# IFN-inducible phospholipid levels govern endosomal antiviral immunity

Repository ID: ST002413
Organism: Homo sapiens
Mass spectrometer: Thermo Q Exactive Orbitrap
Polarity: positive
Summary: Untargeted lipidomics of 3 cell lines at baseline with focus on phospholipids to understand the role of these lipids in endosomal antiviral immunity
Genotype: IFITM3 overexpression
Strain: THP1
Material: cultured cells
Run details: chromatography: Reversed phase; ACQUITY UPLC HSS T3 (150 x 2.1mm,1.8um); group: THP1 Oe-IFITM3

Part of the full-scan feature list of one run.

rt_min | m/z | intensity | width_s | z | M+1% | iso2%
10.30 | 756.6323 | 2.2e5 | 5 | 1 | 52 | -
10.30 | 905.7300 | 1.7e5 | 6 | 1 | 67 | -
10.30 | 1325.8648 | 1.1e5 | 5 | 1 | 93 | -
10.30 | 630.6175 | 5.2e4 | 5 | - | - | -
10.30 | 161.1534 | 3.9e4 | 8 | - | - | -
10.30 | 197.1961 | 3.2e4 | 5 | - | - | -
10.30 | 904.7497 | 3.2e4 | 5 | - | - | -
10.32 | 558.5083 | 2.1e5 | 5 | 1 | 46 | -
10.32 | 531.4399 | 1.2e5 | 11 | - | - | -
10.32 | 804.6229 | 1.2e5 | 3 | - | - | -
10.32 | 523.4716 | 8.4e4 | 6 | - | - | -
10.32 | 532.4422 | 8.3e4 | 6 | - | - | -
10.32 | 186.6398 | 5.8e4 | 5 | - | - | -
10.32 | 905.5558 | 5.2e4 | 9 | - | - | -
10.32 | 1156.7670 | 4.9e4 | 7 | - | - | -
10.32 | 852.5864 | 3.8e4 | 3 | - | - | -
10.32 | 382.9487 | 3.7e4 | 14 | - | - | -
10.32 | 788.6755 | 1.7e5 | 8 | - | - | -
10.32 | 889.7362 | 1.6e5 | 7 | - | - | -
10.32 | 784.5214 | 7.3e4 | 5 | - | - | -
10.32 | 478.2925 | 6.0e4 | 5 | - | - | -
10.32 | 308.2947 | 3.9e4 | 4 | - | - | -
10.32 | 622.5397 | 3.7e4 | 4 | - | - | -
10.32 | 635.4556 | 3.3e4 | 5 | - | - | -
10.32 | 142.1446 | 3.1e4 | 4 | - | - | -
10.35 | 782.6476 | 1.8e5 | 5 | 1 | 54 | -
10.35 | 834.6716 | 8.3e4 | 8 | - | - | -
10.35 | 285.2418 | 7.8e4 | 5 | - | - | -
10.35 | 658.5609 | 4.5e4 | 9 | - | - | -
10.35 | 548.5392 | 1.5e5 | 5 | 1 | 54 | -
10.35 | 549.4870 | 1.5e5 | 5 | 1 | 41 | -
10.35 | 1462.1182 | 9.8e4 | 5 | 1 | 73 | 71
10.35 | 610.5750 | 8.7e4 | 13 | - | - | -
10.35 | 1464.9876 | 6.3e4 | 5 | 1 | 60 | -
10.37 | 804.5903 | 3.5e5 | 7 | 1 | 58 | -
10.37 | 566.5500 | 3.4e5 | 4 | 1 | 35 | -
10.37 | 368.4246 | 2.8e5 | 43 | - | - | -
10.37 | 794.5752 | 2.6e5 | 3 | 1 | 50 | -
10.37 | 808.6650 | 1.9e5 | 6 | 1 | 46 | 17
10.37 | 736.5437 | 1.4e5 | 3 | 1 | 51 | 90
10.37 | 822.5992 | 1.0e5 | 6 | 1 | 48 | -
10.37 | 685.4337 | 8.0e4 | 3 | - | - | -
10.37 | 504.3079 | 4.1e4 | 6 | - | - | -
10.37 | 1470.1215 | 3.8e4 | 3 | - | - | -
10.37 | 814.5629 | 3.1e4 | 11 | - | - | -
10.37 | 161.0141 | 2.5e4 | 8 | - | - | -
10.38 | 782.5664 | 1.3e5 | 5 | 1 | 37 | -
10.38 | 311.2575 | 1.0e5 | 8 | - | - | -
10.38 | 624.6023 | 7.9e4 | 3 | - | - | -
10.38 | 954.7214 | 7.3e4 | 6 | - | - | -
10.38 | 837.6837 | 6.4e4 | 5 | - | - | -
10.38 | 833.6494 | 5.6e4 | 6 | - | - | -
10.38 | 648.6285 | 3.7e4 | 3 | - | - | -
10.38 | 433.0040 | 3.5e4 | 7 | - | - | -
10.38 | 614.5585 | 2.8e4 | 5 | - | - | -
10.40 | 856.6885 | 3.3e5 | 8 | 1 | 48 | -
10.40 | 792.5887 | 1.7e5 | 8 | 1 | 65 | -
10.40 | 968.6982 | 1.2e5 | 4 | 1 | 51 | -
10.40 | 928.7068 | 1.1e5 | 4 | - | - | -
10.40 | 604.6017 | 7.5e4 | 4 | - | - | -
10.40 | 1414.9727 | 5.5e4 | 5 | 1 | 76 | -
10.40 | 899.7013 | 4.7e4 | 11 | - | - | -
10.40 | 1356.9083 | 3.6e5 | 6 | 1 | 86 | 38
10.40 | 264.2677 | 2.4e5 | 5 | 1 | 22 | -
10.40 | 1122.7861 | 2.2e5 | 5 | 1 | 54 | 26
10.40 | 313.2731 | 1.6e5 | 11 | 1 | 23 | -
10.40 | 575.5029 | 1.5e5 | 6 | 1 | 40 | -
10.40 | 636.5912 | 1.5e5 | 13 | 1 | 54 | -
10.40 | 490.4250 | 1.4e5 | 5 | - | - | -
10.40 | 1440.9889 | 1.2e5 | 5 | 1 | 82 | -
10.40 | 572.5240 | 1.2e5 | 7 | 1 | 53 | -
10.40 | 589.4453 | 1.1e5 | 10 | 1 | 48 | -
10.40 | 615.4946 | 9.0e4 | 6 | - | - | -
10.40 | 994.7138 | 7.6e4 | 6 | 1 | 73 | -
10.40 | 862.7003 | 6.4e4 | 11 | - | - | -
10.40 | 148.8746 | 5.9e4 | 5 | - | - | -
10.40 | 1148.8002 | 5.5e4 | 4 | 1 | 79 | -
10.40 | 828.6914 | 4.6e4 | 4 | - | - | -
10.40 | 148.9861 | 4.5e4 | 4 | - | - | -
10.40 | 127.1266 | 4.5e4 | 29 | - | - | -
10.40 | 202.0923 | 4.1e4 | 58 | - | - | -
10.40 | 1322.8721 | 4.0e4 | 4 | - | - | -
10.40 | 690.2436 | 3.7e4 | 3 | - | - | -
10.40 | 191.0701 | 3.1e4 | 5 | - | - | -
10.42 | 742.5732 | 4.5e5 | 9 | 1 | 47 | -
10.42 | 1361.8635 | 4.4e5 | 6 | 1 | 71 | 36
10.42 | 366.1391 | 8.3e4 | 5 | - | - | -
10.42 | 651.5666 | 8.0e4 | 5 | - | - | -
10.42 | 860.6838 | 7.6e4 | 12 | - | - | -
10.42 | 686.5716 | 7.2e4 | 3 | 1 | 47 | -
10.42 | 810.6357 | 5.0e4 | 14 | - | - | -
10.42 | 1423.9605 | 4.9e4 | 4 | 1 | 85 | -
10.42 | 399.3463 | 3.4e4 | 14 | - | - | -
10.43 | 773.6528 | 3.4e5 | 5 | 1 | 47 | -
10.43 | 796.6639 | 1.1e5 | 5 | 1 | 46 | -
10.43 | 337.2731 | 1.1e5 | 7 | - | - | -
10.43 | 207.2066 | 7.5e4 | 53 | - | - | -
10.43 | 770.6486 | 5.3e4 | 5 | 1 | 62 | -
10.43 | 181.0282 | 3.0e4 | 9 | - | - | -
10.45 | 1467.0046 | 1.7e5 | 5 | 1 | 88 | -
